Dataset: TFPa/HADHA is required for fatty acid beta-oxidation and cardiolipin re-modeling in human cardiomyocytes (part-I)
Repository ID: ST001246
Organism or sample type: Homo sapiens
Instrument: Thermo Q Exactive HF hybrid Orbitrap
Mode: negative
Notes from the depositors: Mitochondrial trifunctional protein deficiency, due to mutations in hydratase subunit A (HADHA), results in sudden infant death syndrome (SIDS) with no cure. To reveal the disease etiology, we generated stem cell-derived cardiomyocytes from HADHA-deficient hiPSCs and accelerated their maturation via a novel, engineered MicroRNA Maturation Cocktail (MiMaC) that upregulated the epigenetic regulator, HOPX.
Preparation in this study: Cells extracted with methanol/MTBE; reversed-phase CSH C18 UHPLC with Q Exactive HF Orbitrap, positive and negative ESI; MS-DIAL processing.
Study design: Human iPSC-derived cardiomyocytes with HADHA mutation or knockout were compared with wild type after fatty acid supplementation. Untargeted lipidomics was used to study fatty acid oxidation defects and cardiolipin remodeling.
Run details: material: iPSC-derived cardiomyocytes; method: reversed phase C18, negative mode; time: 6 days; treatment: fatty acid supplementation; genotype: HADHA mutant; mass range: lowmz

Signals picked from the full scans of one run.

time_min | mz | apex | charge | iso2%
8.54 | 212.0590 | 4.0e5 | - | -
8.54 | 212.9276 | 1.2e5 | - | -
8.55 | 465.3265 | 1.6e5 | - | -
8.56 | 819.6404 | 3.9e5 | 1 | -
8.56 | 805.6248 | 3.1e5 | 1 | -
8.56 | 777.5932 | 2.6e5 | 1 | 19
8.56 | 359.1537 | 2.5e5 | - | -
8.56 | 473.2828 | 2.0e5 | - | -
8.56 | 620.4643 | 1.4e5 | - | -
8.56 | 129.0545 | 1.2e5 | - | -
8.56 | 891.6803 | 1.2e5 | - | -
8.56 | 114.9351 | 2.4e5 | - | -
8.56 | 294.1794 | 1.5e5 | - | -
8.57 | 212.0178 | 8.1e5 | - | -
8.57 | 369.1590 | 1.4e5 | - | -
8.58 | 933.7271 | 1.1e5 | - | -
8.59 | 339.2000 | 1.6e5 | - | -
8.59 | 273.9786 | 1.3e5 | - | -
8.60 | 263.9499 | 1.4e5 | - | -
8.60 | 212.9246 | 1.4e5 | - | -
8.60 | 877.6646 | 1.3e5 | 1 | -
8.61 | 136.8905 | 5.4e5 | - | -
8.61 | 135.8937 | 1.7e5 | - | -
8.62 | 212.1341 | 6.0e5 | - | -
8.62 | 158.9382 | 2.0e5 | - | -
8.62 | 119.9457 | 1.4e5 | - | -
8.63 | 737.9977 | 6.8e5 | 1 | -
8.63 | 122.0348 | 1.8e5 | - | -
8.63 | 111.0188 | 1.1e5 | - | -
8.64 | 469.2659 | 1.6e5 | - | -
8.64 | 313.0787 | 1.3e5 | - | -
8.65 | 507.5148 | 8.8e5 | 1 | 8
8.65 | 737.4956 | 7.8e5 | 1 | -
8.65 | 132.0192 | 4.1e5 | - | -
8.65 | 239.0592 | 3.1e5 | - | -
8.65 | 212.0556 | 2.4e5 | - | -
8.65 | 165.0400 | 1.6e5 | - | -
8.65 | 212.0967 | 1.4e5 | - | -
8.65 | 394.2876 | 1.2e5 | - | -
8.66 | 395.2657 | 1.5e5 | - | -
8.67 | 112.9844 | 7.8e5 | - | -
8.68 | 146.9649 | 8.8e5 | - | -
8.68 | 212.0150 | 5.2e5 | - | -
8.68 | 122.0347 | 1.7e5 | - | -
8.70 | 121.9428 | 1.2e5 | - | -
8.71 | 112.9844 | 8.5e5 | - | -
8.71 | 212.1315 | 7.9e5 | - | -
8.72 | 211.2269 | 1.8e5 | - | -
8.72 | 137.0345 | 1.1e5 | - | -
8.73 | 211.2296 | 1.3e5 | - | -
8.73 | 508.3500 | 1.2e5 | - | -
8.74 | 750.5034 | 1.9e5 | 2 | -
8.75 | 119.9458 | 3.4e5 | - | -
8.75 | 116.9712 | 2.8e5 | - | -
8.75 | 102.9307 | 2.7e5 | - | -
8.75 | 276.9917 | 2.0e5 | - | -
8.76 | 146.9649 | 9.9e5 | - | -
8.76 | 143.9903 | 1.8e5 | - | -
8.76 | 122.0347 | 1.5e5 | - | -
8.76 | 291.0075 | 1.5e5 | - | -
8.76 | 284.9906 | 1.3e5 | - | -
8.77 | 160.9786 | 1.2e5 | - | -
8.79 | 243.9531 | 2.5e5 | - | -
8.79 | 262.9763 | 1.4e5 | - | -
8.79 | 215.8973 | 1.5e5 | - | -
8.79 | 208.3506 | 1.4e5 | - | -
8.79 | 403.3067 | 1.2e5 | - | -
8.80 | 212.9254 | 1.9e5 | - | -
8.80 | 909.6993 | 1.5e5 | - | -
8.80 | 143.9904 | 1.2e5 | - | -
8.80 | 713.4906 | 1.2e5 | - | -
8.81 | 263.9500 | 1.6e5 | - | -
8.82 | 345.1377 | 1.9e5 | - | -
8.82 | 339.2329 | 1.6e5 | - | -
8.82 | 369.1590 | 1.5e5 | - | -
8.82 | 290.9689 | 1.3e5 | - | -
8.82 | 712.4877 | 2.6e5 | 2 | -
8.82 | 294.1794 | 1.7e5 | - | -
8.82 | 212.0504 | 1.6e5 | - | -
8.82 | 171.1018 | 1.5e5 | - | -
8.82 | 910.7029 | 1.2e5 | - | -
8.84 | 136.8905 | 5.2e5 | - | -
8.84 | 259.1188 | 1.2e5 | - | -
8.84 | 451.3100 | 1.1e5 | - | -
8.85 | 492.3623 | 1.0e6 | - | -
8.85 | 139.0059 | 6.8e5 | - | -
8.85 | 819.6409 | 3.4e5 | 1 | 37
8.85 | 805.6246 | 3.0e5 | 1 | 26
8.85 | 507.3753 | 2.7e5 | 1 | -
8.85 | 493.3587 | 2.3e5 | 1 | -
8.85 | 777.5932 | 2.2e5 | 1 | -
8.85 | 359.1535 | 2.0e5 | - | -
8.85 | 763.5777 | 2.0e5 | 1 | -
8.85 | 473.2827 | 2.0e5 | - | -
8.85 | 135.8937 | 1.9e5 | - | -
8.85 | 619.4622 | 1.8e5 | 1 | -
8.85 | 405.3041 | 1.7e5 | - | -
8.85 | 279.2329 | 1.6e5 | - | -
8.85 | 577.4150 | 1.3e5 | - | -
8.85 | 256.0830 | 1.3e5 | - | -
